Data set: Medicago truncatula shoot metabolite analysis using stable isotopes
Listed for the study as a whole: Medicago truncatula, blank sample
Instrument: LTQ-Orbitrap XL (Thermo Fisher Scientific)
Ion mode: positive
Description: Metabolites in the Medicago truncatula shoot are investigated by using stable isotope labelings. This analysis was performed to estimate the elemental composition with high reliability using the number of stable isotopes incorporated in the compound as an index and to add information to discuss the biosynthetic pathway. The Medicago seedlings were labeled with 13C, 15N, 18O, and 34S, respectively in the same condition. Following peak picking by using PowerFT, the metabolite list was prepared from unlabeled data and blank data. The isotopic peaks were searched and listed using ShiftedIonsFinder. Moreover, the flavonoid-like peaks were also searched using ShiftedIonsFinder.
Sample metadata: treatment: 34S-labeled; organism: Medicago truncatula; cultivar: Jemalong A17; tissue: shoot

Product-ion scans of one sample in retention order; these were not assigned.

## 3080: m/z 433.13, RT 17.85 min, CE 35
MZ        I(rel)
127.09    1.00
128.01    0.64
290.14    0.08
308.20    0.15
386.03    0.07
388.00    0.08
388.97    0.08
390.34    0.19
415.69    0.08
416.34    0.26

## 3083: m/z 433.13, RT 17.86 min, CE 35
MZ        I(rel)
127.01    1.00
289.17    0.05
307.12    0.12
387.13    0.02
389.30    0.02

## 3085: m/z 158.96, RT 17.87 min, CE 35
MZ        I(rel)
96.89     1.00
98.97     0.40
114.92    0.24
117.02    0.15
118.01    0.18
131.12    0.14
138.29    0.11
141.03    0.25
142.10    0.23
147.08    0.13

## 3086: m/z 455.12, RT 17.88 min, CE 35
MZ        I(rel)
185.15    0.07
267.20    0.07
269.29    0.03
311.30    0.04
329.17    1.00
353.22    0.05
393.20    0.16
395.20    0.13
437.19    0.05

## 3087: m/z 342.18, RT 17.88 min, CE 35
MZ        I(rel)
117.01    0.08
127.10    0.02
162.97    0.62
297.28    0.05
323.69    0.10
324.71    1.00
332.92    0.02

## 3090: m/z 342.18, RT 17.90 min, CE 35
MZ        I(rel)
117.14    0.08
162.94    0.54
296.27    0.03
297.26    0.05
323.40    0.05
324.68    1.00
325.90    0.05
333.10    0.03

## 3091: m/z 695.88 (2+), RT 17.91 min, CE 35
MZ        I(rel)
351.19    0.20
393.30    0.26
593.49    0.46
664.58    1.00
665.55    0.24
686.91    0.62
687.63    0.68
792.62    0.34
893.58    0.70
894.59    0.25

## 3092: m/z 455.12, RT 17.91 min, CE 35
MZ        I(rel)
185.08    0.08
267.19    0.05
293.18    0.04
311.12    0.05
329.18    1.00
353.14    0.05
393.20    0.18
395.17    0.15
436.11    0.06
437.21    0.15

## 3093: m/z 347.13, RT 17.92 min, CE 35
MZ        I(rel)
185.11    0.05
203.11    0.08
285.29    0.12
301.20    1.00
329.20    0.07

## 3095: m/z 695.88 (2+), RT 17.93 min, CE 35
MZ        I(rel)
351.37    0.20
393.28    0.31
480.23    0.28
593.44    0.41
664.49    0.85
665.51    0.40
687.17    1.00
792.54    0.30
893.59    0.60
894.68    0.34

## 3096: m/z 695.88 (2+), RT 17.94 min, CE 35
MZ        I(rel)
393.42    0.20
593.48    0.37
664.52    0.79
665.57    0.31
687.23    1.00
688.08    0.21
792.57    0.27
893.66    0.55
894.65    0.25
1022.72   0.18

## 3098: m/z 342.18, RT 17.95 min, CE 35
MZ        I(rel)
117.00    0.07
162.40    0.05
163.04    0.37
251.11    0.05
296.21    0.05
297.27    0.08
323.77    0.11
324.74    1.00
325.99    0.08
333.02    0.06

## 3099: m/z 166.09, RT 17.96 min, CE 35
MZ        I(rel)
120.08    1.00
124.07    0.03
149.06    0.05

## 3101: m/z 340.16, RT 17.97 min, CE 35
MZ        I(rel)
248.98    1.00
266.20    0.02
304.13    0.09
304.84    0.17
321.33    0.04
322.73    0.24

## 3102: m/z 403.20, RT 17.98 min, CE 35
MZ        I(rel)
121.16    0.04
139.11    0.09
183.09    0.12
205.23    0.06
223.10    0.39
241.09    1.00
333.15    0.15
335.24    0.02
359.00    0.02
385.26    0.73

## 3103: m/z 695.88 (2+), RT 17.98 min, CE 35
MZ        I(rel)
351.28    0.23
393.39    0.23
480.13    0.22
593.45    0.35
664.53    0.81
665.48    0.17
687.17    1.00
792.59    0.28
893.65    0.62
894.73    0.23

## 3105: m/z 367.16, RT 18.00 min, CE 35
MZ        I(rel)
231.04    0.11
248.96    0.25
281.17    0.39
321.20    0.06
323.11    0.19
331.23    0.07
335.11    0.20
348.95    1.00
357.51    0.06
358.35    0.06

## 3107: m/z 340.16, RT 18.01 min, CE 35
MZ        I(rel)
248.96    1.00
266.09    0.02
304.63    0.25
322.16    0.03
322.80    0.19

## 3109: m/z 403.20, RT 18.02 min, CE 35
MZ        I(rel)
121.05    0.06
139.15    0.11
181.11    0.02
183.07    0.13
205.19    0.08
223.17    0.42
241.14    1.00
333.19    0.15
335.15    0.06
385.26    0.73

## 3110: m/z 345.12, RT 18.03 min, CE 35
MZ        I(rel)
185.09    0.08
227.16    0.32
229.06    0.20
241.18    0.41
245.15    0.14
259.23    0.19
271.08    0.69
289.11    0.45
301.16    1.00
327.17    0.09

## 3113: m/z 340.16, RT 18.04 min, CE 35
MZ        I(rel)
248.95    1.00
303.79    0.04
304.72    0.25
322.69    0.20

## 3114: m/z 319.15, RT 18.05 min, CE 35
MZ        I(rel)
234.26    0.02
259.23    0.03
277.26    1.00
284.23    0.60
301.22    0.16
302.16    0.28

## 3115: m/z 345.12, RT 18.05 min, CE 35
MZ        I(rel)
185.12    0.06
227.07    0.29
229.14    0.20
241.17    0.39
245.17    0.12
259.14    0.16
271.09    0.65
289.18    0.39
301.15    1.00
327.27    0.07

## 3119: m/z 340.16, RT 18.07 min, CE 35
MZ        I(rel)
248.99    1.00
304.05    0.05
304.73    0.21
322.22    0.04
322.86    0.17

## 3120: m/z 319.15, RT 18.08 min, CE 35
MZ        I(rel)
259.43    0.03
277.23    1.00
284.21    0.60
301.28    0.18
302.21    0.27

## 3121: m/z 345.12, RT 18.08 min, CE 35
MZ        I(rel)
185.10    0.07
227.14    0.36
229.17    0.22
241.16    0.43
245.16    0.13
259.15    0.17
271.06    0.71
289.13    0.39
301.16    1.00
327.14    0.10

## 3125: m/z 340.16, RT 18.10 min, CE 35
MZ        I(rel)
248.96    1.00
303.75    0.04
304.68    0.24
322.04    0.03
322.70    0.21

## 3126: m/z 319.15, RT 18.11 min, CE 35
MZ        I(rel)
259.27    0.03
277.19    1.00
284.14    0.61
291.04    0.03
301.31    0.23
302.25    0.27

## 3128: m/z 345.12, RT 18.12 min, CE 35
MZ        I(rel)
227.07    0.30
229.12    0.26
241.24    0.47
245.22    0.13
259.23    0.20
271.07    0.69
289.10    0.45
301.18    1.00
326.31    0.10
327.25    0.28

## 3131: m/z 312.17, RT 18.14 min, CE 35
MZ        I(rel)
163.05    0.06
259.02    0.02
293.19    0.07
294.34    0.23
294.98    1.00

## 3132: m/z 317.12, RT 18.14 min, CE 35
MZ        I(rel)
155.02    0.49
185.03    1.00
203.15    0.44
231.11    0.02
271.13    0.05
299.24    0.18

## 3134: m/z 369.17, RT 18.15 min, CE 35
MZ        I(rel)
164.10    0.08
182.06    1.00
319.34    0.06
336.26    0.12
336.93    0.74
351.06    0.17

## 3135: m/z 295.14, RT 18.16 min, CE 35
MZ        I(rel)
120.04    0.21
127.01    0.06
133.03    0.07
144.97    0.17
163.07    0.31
166.04    1.00
249.05    0.02
258.97    0.05
277.16    0.07
278.14    0.09

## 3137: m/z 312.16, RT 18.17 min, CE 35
MZ        I(rel)
163.12    0.04
293.31    0.04
294.89    1.00

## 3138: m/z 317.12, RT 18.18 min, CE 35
MZ        I(rel)
155.15    0.52
185.09    1.00
203.16    0.46
299.12    0.13

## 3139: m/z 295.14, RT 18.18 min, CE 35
MZ        I(rel)
120.05    0.23
126.95    0.05
132.93    0.05
144.97    0.13
163.04    0.24
166.09    1.00
259.12    0.05
277.20    0.06
278.18    0.08

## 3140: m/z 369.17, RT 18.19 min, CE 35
MZ        I(rel)
164.05    0.08
182.04    1.00
319.10    0.08
333.29    0.03
336.87    0.84
351.10    0.17

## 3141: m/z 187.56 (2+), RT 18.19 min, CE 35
MZ        I(rel)
145.98    0.12
167.09    0.70
175.90    1.00
184.73    0.03

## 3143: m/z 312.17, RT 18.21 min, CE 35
MZ        I(rel)
162.99    0.05
293.43    0.03
294.84    1.00

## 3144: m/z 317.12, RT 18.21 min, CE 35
MZ        I(rel)
155.13    0.48
178.02    0.02
185.07    1.00
188.06    0.03
203.12    0.46
231.04    0.02
270.99    0.03
299.24    0.16

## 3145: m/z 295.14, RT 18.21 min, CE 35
MZ        I(rel)
120.08    0.23
127.01    0.05
133.02    0.05
145.05    0.15
150.18    0.04
162.99    0.27
166.02    1.00
259.12    0.05
277.16    0.07
278.17    0.09

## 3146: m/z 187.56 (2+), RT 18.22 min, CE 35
MZ        I(rel)
114.97    0.03
124.96    0.03
146.00    0.15
167.11    0.64
175.92    1.00
187.51    0.02

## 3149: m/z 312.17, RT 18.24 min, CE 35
MZ        I(rel)
163.05    0.05
293.21    0.03
294.84    1.00

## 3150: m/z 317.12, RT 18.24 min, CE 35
MZ        I(rel)
155.02    0.47
185.08    1.00
203.12    0.49
205.07    0.04
231.05    0.07
271.11    0.04
273.29    0.05
294.59    0.03
299.15    0.31
308.01    0.03

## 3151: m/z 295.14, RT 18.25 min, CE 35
MZ        I(rel)
120.04    0.23
127.07    0.04
133.01    0.07
144.96    0.13
150.08    0.17
162.95    0.22
166.11    1.00
258.94    0.05
277.23    0.12
278.22    0.10

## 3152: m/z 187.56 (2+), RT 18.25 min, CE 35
MZ        I(rel)
87.88     0.07
96.97     0.05
114.96    0.09
124.91    0.08
142.94    0.08
146.01    0.47
167.08    0.67
169.06    0.08
170.02    0.05
175.91    1.00

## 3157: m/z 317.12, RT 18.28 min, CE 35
MZ        I(rel)
127.09    0.11
155.03    0.31
185.03    0.78
203.03    0.34
205.09    0.09
231.08    0.26
271.21    0.12
273.08    0.15
286.27    0.26
299.17    1.00

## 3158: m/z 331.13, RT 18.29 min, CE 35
MZ        I(rel)
121.98    0.04
140.03    0.24
142.22    0.04
146.03    0.32
148.09    0.27
190.17    0.07
192.09    1.00
286.34    0.05
287.16    0.45
313.21    0.60

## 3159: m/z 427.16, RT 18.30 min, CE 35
MZ        I(rel)
150.05    0.06
203.19    0.04
247.16    0.19
273.26    0.11
295.17    1.00
353.28    0.23
383.33    0.03
408.29    0.05
409.28    0.13
417.58    0.04

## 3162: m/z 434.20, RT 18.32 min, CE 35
MZ        I(rel)
127.10    0.16
128.17    0.07
237.07    0.27
255.02    0.30
398.45    0.19
399.19    1.00
415.66    0.06
416.27    0.16
417.06    0.07
424.79    0.07

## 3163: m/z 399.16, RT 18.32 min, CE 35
MZ        I(rel)
131.10    0.24
148.18    0.03
161.11    0.05
163.04    0.70
201.26    0.12
205.18    0.04
219.14    0.11
237.03    1.00
381.26    0.05

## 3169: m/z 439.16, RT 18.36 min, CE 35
MZ        I(rel)
202.01    0.17
203.15    0.45
259.14    0.93
277.14    0.79
341.15    0.20
396.19    0.27
408.20    0.48
421.17    1.00
424.19    0.29
429.94    0.22

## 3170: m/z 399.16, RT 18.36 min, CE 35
MZ        I(rel)
131.01    0.24
148.20    0.02
161.05    0.04
163.03    0.76
201.20    0.11
205.20    0.04
219.16    0.12
237.01    1.00
381.28    0.06

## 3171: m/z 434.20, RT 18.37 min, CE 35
MZ        I(rel)
127.00    1.00
127.97    0.56
144.96    0.06
164.01    0.06
271.29    0.07
290.14    0.08
308.02    0.06
399.12    0.12
416.18    0.12
424.90    0.06

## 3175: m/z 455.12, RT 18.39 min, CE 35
MZ        I(rel)
185.08    0.08
267.21    0.12
269.20    0.02
311.18    0.20
329.18    1.00
353.24    0.12
393.19    0.62
395.22    0.69
437.30    0.12

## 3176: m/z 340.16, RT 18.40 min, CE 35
MZ        I(rel)
105.08    0.04
231.10    0.04
248.97    1.00
266.04    0.03
266.84    0.05
304.71    0.05

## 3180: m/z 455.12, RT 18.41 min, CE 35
MZ        I(rel)
185.16    0.10
267.19    0.11
269.17    0.02
311.16    0.22
329.21    1.00
353.21    0.11
393.23    0.60
395.14    0.61
437.24    0.12

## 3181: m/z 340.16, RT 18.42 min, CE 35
MZ        I(rel)
104.96    0.03
230.95    0.04
248.97    1.00
266.13    0.03
266.89    0.04
304.87    0.05

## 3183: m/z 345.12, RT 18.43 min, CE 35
MZ        I(rel)
227.08    0.05
229.10    0.02
245.17    0.53
259.22    0.04
271.14    0.11
283.24    0.03
289.14    1.00
301.23    0.92
327.16    0.18
328.26    0.05

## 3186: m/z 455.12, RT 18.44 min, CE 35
MZ        I(rel)
185.07    0.09
267.20    0.12
269.20    0.03
311.26    0.21
329.20    1.00
353.24    0.10
393.31    0.57
395.28    0.65
437.20    0.10

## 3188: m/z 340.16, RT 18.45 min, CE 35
MZ        I(rel)
105.04    0.03
231.13    0.03
248.92    1.00
266.73    0.04
304.91    0.05

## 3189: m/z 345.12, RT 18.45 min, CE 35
MZ        I(rel)
227.15    0.04
229.13    0.02
245.15    0.55
259.29    0.05
271.20    0.12
283.33    0.03
289.16    1.00
301.21    0.90
327.27    0.13
328.27    0.03

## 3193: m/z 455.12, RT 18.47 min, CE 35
MZ        I(rel)
185.12    0.10
267.22    0.13
311.16    0.20
329.14    1.00
353.18    0.11
393.27    0.63
395.18    0.66
437.22    0.10

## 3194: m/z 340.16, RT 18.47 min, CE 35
MZ        I(rel)
105.00    0.03
231.06    0.04
248.96    1.00
265.92    0.02
266.75    0.05
304.87    0.04

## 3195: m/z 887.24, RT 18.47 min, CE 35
MZ        I(rel)
249.35    0.32
334.99    0.48
353.15    1.00
455.02    0.92
504.15    0.34
728.33    0.31
798.67    0.43
851.11    0.68
855.59    0.48
869.33    0.59

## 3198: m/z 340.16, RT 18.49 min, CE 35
MZ        I(rel)
104.99    0.04
230.93    0.03
248.90    1.00
266.69    0.07
304.70    0.05

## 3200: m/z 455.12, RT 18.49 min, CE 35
MZ        I(rel)
185.09    0.09
267.14    0.12
269.17    0.03
311.22    0.20
329.11    1.00
353.23    0.11
393.25    0.62
395.20    0.62
437.22    0.10

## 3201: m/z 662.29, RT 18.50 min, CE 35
MZ        I(rel)
340.23    0.20
454.18    0.18
488.08    0.22
519.43    0.29
569.21    0.18
600.25    0.21
630.29    0.48
636.22    0.23
643.96    0.28
644.56    1.00

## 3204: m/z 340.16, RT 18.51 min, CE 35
MZ        I(rel)
105.06    0.03
231.01    0.03
248.95    1.00
266.00    0.02
266.89    0.05
304.84    0.05

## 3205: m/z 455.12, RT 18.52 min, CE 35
MZ        I(rel)
185.03    0.08
267.25    0.11
269.14    0.02
311.17    0.20
329.19    1.00
353.17    0.10
393.28    0.58
395.16    0.61
437.16    0.12

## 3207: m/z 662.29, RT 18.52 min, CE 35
MZ        I(rel)
500.26    0.82
523.00    0.35
608.91    0.27
616.47    0.43
617.28    0.51
618.12    0.25
630.36    0.50
634.73    0.36
643.77    0.68
644.57    1.00

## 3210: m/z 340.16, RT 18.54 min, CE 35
MZ        I(rel)
104.97    0.04
231.04    0.04
248.45    0.11
249.05    1.00
266.12    0.03
266.95    0.03
304.86    0.06

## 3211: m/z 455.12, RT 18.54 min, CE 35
MZ        I(rel)
185.13    0.08
227.15    0.02
267.20    0.12
269.18    0.02
311.17    0.20
329.17    1.00
353.29    0.11
393.21    0.60
395.22    0.69
437.19    0.11

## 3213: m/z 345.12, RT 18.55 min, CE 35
MZ        I(rel)
147.02    0.04
165.04    0.07
227.03    0.05
245.16    0.52
259.30    0.04
271.16    0.11
283.30    0.03
289.12    1.00
301.20    0.89
327.31    0.03

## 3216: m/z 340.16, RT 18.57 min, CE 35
MZ        I(rel)
105.03    0.03
231.09    0.04
248.92    1.00
266.14    0.02
266.87    0.05
304.97    0.04

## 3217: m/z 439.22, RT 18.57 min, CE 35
MZ        I(rel)
145.05    0.16
241.07    0.11
258.37    0.09
259.11    0.54
276.91    0.47
288.92    0.10
294.43    0.16
295.15    1.00
306.86    0.38
420.98    0.39

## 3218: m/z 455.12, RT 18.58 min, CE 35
MZ        I(rel)
185.11    0.10
267.19    0.13
269.20    0.03
311.12    0.20
329.16    1.00
353.24    0.11
393.33    0.66
395.18    0.68
437.27    0.15

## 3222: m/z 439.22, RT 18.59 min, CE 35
MZ        I(rel)
145.06    0.19
241.09    0.10
258.30    0.11
259.08    0.54
276.99    0.34
288.92    0.09
294.96    1.00
307.02    0.34
420.27    0.12
420.99    0.37

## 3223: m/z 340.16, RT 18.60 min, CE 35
MZ        I(rel)
105.01    0.04
231.06    0.04
248.95    1.00
266.12    0.03
266.85    0.03
304.80    0.05
322.63    0.02

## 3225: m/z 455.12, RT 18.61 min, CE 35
MZ        I(rel)
185.02    0.08
189.23    0.04
267.23    0.12
269.28    0.02
311.18    0.19
329.17    1.00
353.22    0.12
393.26    0.55
395.17    0.62
437.15    0.14

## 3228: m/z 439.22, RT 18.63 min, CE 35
MZ        I(rel)
144.98    0.17
258.42    0.17
259.07    0.45
276.50    0.12
277.11    0.42
295.11    1.00
306.90    0.39
395.21    0.34
420.40    0.23
421.14    0.51

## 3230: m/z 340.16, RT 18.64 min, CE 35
MZ        I(rel)
104.94    0.04
231.10    0.03
248.40    0.11
249.01    1.00
266.02    0.03
266.95    0.04
284.18    0.02
304.73    0.07
322.36    0.03

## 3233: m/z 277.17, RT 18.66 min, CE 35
MZ        I(rel)
114.06    0.15
115.04    0.13
147.07    0.05
217.15    0.18
218.18    0.10
235.16    0.05
260.18    1.00
261.20    0.15

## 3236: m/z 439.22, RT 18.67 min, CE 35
MZ        I(rel)
227.19    0.18
259.06    0.41
277.16    0.38
294.88    0.79
307.06    0.21
341.10    0.20
395.22    0.96
420.71    0.24
421.35    1.00
429.55    0.25

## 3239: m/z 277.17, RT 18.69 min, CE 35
MZ        I(rel)
114.08    0.15
115.12    0.11
147.04    0.05
217.19    0.18
218.18    0.11
235.14    0.05
260.17    1.00
261.29    0.16

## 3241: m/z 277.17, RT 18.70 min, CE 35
MZ        I(rel)
114.05    0.09
115.04    0.11
116.08    0.04
217.16    0.02
218.15    0.15
219.24    0.06
236.21    0.04
261.11    1.00

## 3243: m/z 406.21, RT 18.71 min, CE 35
MZ        I(rel)
131.10    0.07
144.03    0.65
167.19    0.06
191.21    0.05
209.18    1.00
227.05    0.78
244.12    0.07
259.19    0.63
374.21    0.06
388.21    0.49

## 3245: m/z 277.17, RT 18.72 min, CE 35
MZ        I(rel)
114.06    0.16
115.07    0.12
147.04    0.04
217.20    0.19
218.16    0.10
235.24    0.04
260.23    1.00
261.22    0.17

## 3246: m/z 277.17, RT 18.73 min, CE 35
MZ        I(rel)
114.05    0.09
115.09    0.12
116.06    0.03
217.43    0.03
218.19    0.14
219.19    0.05
236.22    0.04
261.16    1.00

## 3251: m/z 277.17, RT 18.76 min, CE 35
MZ        I(rel)
114.10    0.15
115.04    0.12
146.96    0.04
217.21    0.19
218.21    0.10
235.19    0.04
260.21    1.00
261.21    0.15

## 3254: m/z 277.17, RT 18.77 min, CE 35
MZ        I(rel)
114.06    0.08
115.04    0.12
116.09    0.04
148.11    0.02
217.20    0.03
218.23    0.18
219.23    0.06
236.21    0.07
260.18    0.07
261.21    1.00

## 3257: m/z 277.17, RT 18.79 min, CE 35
MZ        I(rel)
114.11    0.15
115.10    0.10
147.04    0.05
217.24    0.20
218.19    0.10
235.16    0.06
259.14    0.03
260.21    1.00
261.24    0.17

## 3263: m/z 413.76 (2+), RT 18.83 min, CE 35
MZ        I(rel)
257.42    0.62
296.03    0.35
301.22    0.11
303.36    0.11
314.11    0.21
367.08    0.13
395.21    0.10
404.69    0.42
513.41    1.00
514.37    0.31

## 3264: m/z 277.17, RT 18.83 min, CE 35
MZ        I(rel)
114.08    0.14
115.05    0.10
147.10    0.04
174.15    0.02
217.18    0.18
218.21    0.07
235.15    0.05
259.31    0.06
260.18    1.00

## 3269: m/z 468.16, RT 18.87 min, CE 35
MZ        I(rel)
233.97    0.06
303.19    0.05
313.18    0.21
335.18    0.11
344.50    0.13
345.13    1.00
346.09    0.18
434.14    0.10
435.24    0.08
436.19    0.37

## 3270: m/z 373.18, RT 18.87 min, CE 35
MZ        I(rel)
146.94    0.07
211.22    1.00
241.82    0.05
260.06    0.08
327.27    0.07
329.28    0.14
341.20    0.07
355.14    0.46
356.31    0.07
364.15    0.07

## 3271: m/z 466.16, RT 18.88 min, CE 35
MZ        I(rel)
200.01    0.07
232.07    0.11
303.17    0.07
313.10    0.28
335.22    0.10
344.50    0.11
345.11    1.00
416.13    0.03
434.19    0.61
448.30    0.13

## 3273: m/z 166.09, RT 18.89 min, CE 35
MZ        I(rel)
120.09    1.00
124.06    0.04
147.96    0.02
149.10    0.06

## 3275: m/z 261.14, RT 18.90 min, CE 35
MZ        I(rel)
205.06    1.00

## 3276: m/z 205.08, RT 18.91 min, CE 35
MZ        I(rel)
187.37    0.12
188.02    1.00

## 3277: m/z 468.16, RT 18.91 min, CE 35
MZ        I(rel)
201.99    0.04
234.14    0.10
303.32    0.06
313.16    0.27
335.19    0.10
345.03    1.00
347.15    0.03
418.12    0.02
436.13    0.50
450.23    0.04

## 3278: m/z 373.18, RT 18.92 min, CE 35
MZ        I(rel)
211.20    1.00
260.10    0.13
281.26    0.13
305.23    0.12
313.29    0.13
327.06    0.18
329.20    0.37
355.21    0.70
356.32    0.11
363.97    0.15

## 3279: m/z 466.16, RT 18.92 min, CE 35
MZ        I(rel)
200.11    0.07
232.13    0.15
303.21    0.09
313.29    0.30
335.25    0.14
344.58    0.28
345.19    1.00
430.20    0.07
434.16    0.79
448.15    0.30

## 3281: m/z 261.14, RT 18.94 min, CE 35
MZ        I(rel)
205.10    1.00

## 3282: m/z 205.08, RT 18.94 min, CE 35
MZ        I(rel)
187.98    1.00

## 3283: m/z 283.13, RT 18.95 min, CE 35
MZ        I(rel)
134.07    0.02
155.07    0.03
210.22    0.16
227.14    0.46
266.16    1.00

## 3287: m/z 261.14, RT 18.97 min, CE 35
MZ        I(rel)
205.11    1.00

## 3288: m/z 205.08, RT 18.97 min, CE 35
MZ        I(rel)
187.24    0.07
188.07    1.00

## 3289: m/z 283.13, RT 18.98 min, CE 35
MZ        I(rel)
155.00    0.03
210.10    0.17
227.11    0.43
266.14    1.00

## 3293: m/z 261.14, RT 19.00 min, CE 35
MZ        I(rel)
205.10    1.00

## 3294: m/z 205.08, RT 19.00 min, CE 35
MZ        I(rel)
187.97    1.00

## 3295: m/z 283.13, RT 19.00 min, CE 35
MZ        I(rel)
155.12    0.03
210.09    0.16
227.13    0.45
266.19    1.00

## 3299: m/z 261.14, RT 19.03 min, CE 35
MZ        I(rel)
205.09    1.00

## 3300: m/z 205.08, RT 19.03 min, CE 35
MZ        I(rel)
188.01    1.00

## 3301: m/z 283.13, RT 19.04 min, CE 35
MZ        I(rel)
134.11    0.02
155.07    0.03
210.15    0.16
227.17    0.45
266.16    1.00

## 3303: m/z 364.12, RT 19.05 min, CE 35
MZ        I(rel)
123.06    0.16
135.04    0.05
147.10    0.07
189.12    0.05
207.09    0.16
293.19    0.14
310.62    0.18
311.24    1.00
328.92    0.56
346.06    0.05

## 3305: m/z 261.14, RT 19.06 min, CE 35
MZ        I(rel)
205.09    1.00

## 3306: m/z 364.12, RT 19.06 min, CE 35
MZ        I(rel)
123.00    0.15
135.05    0.04
147.04    0.05
189.05    0.06
207.18    0.14
265.16    0.04
293.21    0.12
311.05    1.00
328.40    0.09
329.06    0.44
